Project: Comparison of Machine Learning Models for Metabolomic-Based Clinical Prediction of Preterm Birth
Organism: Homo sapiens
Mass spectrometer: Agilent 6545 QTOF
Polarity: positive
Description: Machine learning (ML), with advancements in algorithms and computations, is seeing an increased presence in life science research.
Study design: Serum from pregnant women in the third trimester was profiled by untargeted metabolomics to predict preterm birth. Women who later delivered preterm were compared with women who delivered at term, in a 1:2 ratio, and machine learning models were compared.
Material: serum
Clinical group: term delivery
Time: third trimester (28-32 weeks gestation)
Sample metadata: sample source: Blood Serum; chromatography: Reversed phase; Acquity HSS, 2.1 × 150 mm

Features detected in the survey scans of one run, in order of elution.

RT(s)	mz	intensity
217	259.151	7.9e2
217	211.057	5.9e2
217	379.183	4.1e2
217	216.054	3.8e2
217	132.102	1.5e3
217	275.136	1.1e3
217	263.080	4.0e2
218	221.078	2.2e3
218	194.079	4.0e2
218	515.282	5.0e2
218	374.203	4.6e2
218	100.112	3.4e2
219	478.251	1.6e3
219	101.949	6.5e2
219	90.028	3.5e2
219	437.225	7.5e2
219	175.084	4.6e2
219	215.089	1.3e3
219	189.123	1.2e3
219	556.309	4.1e2
219	222.080	3.6e2
220	106.041	5.9e2
220	245.099	1.4e3
220	97.036	1.1e3
220	171.099	1.1e3
220	190.084	4.0e2
220	413.215	1.7e3
220	117.549	1.3e3
220	227.175	7.5e2
220	63.003	3.3e2
220	285.130	3.3e2
221	234.110	2.2e3
221	249.157	1.1e3
221	198.044	1.1e3
221	185.105	6.3e2
221	207.063	7.3e2
221	219.083	5.4e2
221	213.073	4.4e2
221	119.960	3.9e2
221	134.118	3.4e2
